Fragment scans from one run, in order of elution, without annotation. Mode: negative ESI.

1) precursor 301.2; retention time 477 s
mz <- c(300.2)
intensity <- c(100)

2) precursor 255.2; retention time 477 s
mz <- c(255.2)
intensity <- c(100)

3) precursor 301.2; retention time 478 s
mz <- c(301.2, 257.2)
intensity <- c(100, 64)

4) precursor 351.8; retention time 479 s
mz <- c(351.8, 164.5, 221.2)
intensity <- c(100, 13, 12)

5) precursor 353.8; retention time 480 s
mz <- c(353.8, 320.8)
intensity <- c(100, 12)

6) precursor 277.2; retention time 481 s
mz <- c(277.2, 126.9)
intensity <- c(100, 20)

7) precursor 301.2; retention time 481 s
mz <- c(255.2, 301.2, 200.1)
intensity <- c(100, 54, 43)

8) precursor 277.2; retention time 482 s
mz <- c(277.2, 139.9)
intensity <- c(100, 41)

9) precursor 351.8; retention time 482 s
mz <- c(351.8, 294.9)
intensity <- c(100, 17)

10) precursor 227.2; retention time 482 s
mz <- c(227.2, 202.1, 216.5)
intensity <- c(100, 2, 2)

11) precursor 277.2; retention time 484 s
mz <- c(277.2, 126.9)
intensity <- c(100, 22)

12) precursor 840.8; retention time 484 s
mz <- c(126.9, 255.2)
intensity <- c(100, 2)

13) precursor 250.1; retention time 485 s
mz <- c(250.1)
intensity <- c(100)

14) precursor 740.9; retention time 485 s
mz <- c(126.9, 146.0)
intensity <- c(100, 4)

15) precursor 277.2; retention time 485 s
mz <- c(277.2)
intensity <- c(100)

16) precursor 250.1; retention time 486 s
mz <- c(250.1, 223.1)
intensity <- c(100, 7)

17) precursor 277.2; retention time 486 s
mz <- c(277.2)
intensity <- c(100)

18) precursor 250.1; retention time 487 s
mz <- c(250.1)
intensity <- c(100)

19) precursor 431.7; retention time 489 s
mz <- c(431.7)
intensity <- c(100)

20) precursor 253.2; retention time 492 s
mz <- c(253.2, 235.2)
intensity <- c(100, 3)

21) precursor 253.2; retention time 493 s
mz <- c(253.2, 253.2, 235.2)
intensity <- c(100, 2, 1)

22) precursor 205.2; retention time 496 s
mz <- c(205.2, 189.1)
intensity <- c(100, 2)

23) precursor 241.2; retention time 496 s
mz <- c(241.2)
intensity <- c(100)

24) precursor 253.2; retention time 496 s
mz <- c(253.2, 206.2)
intensity <- c(100, 2)

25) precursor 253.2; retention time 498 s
mz <- c(253.2, 253.2, 235.2, 253.1)
intensity <- c(100, 3, 2, 2)

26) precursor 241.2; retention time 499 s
mz <- c(241.2)
intensity <- c(100)

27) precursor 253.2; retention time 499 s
mz <- c(253.2)
intensity <- c(100)

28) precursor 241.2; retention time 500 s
mz <- c(241.2)
intensity <- c(100)

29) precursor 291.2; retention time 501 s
mz <- c(291.2)
intensity <- c(100)

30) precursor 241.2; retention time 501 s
mz <- c(241.2, 163.6)
intensity <- c(100, 3)

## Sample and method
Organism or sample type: Asparagopsis taxiformis
MS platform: Bruker timsTOF
Time: Summer
Sampling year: 2023
Material: gametophyte thalli
This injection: chromatography: Reversed phase; Phenomenex Kinetex C18 (50 x 2.1mm,1.7um); sample source: sample; temp: 28
Dataset: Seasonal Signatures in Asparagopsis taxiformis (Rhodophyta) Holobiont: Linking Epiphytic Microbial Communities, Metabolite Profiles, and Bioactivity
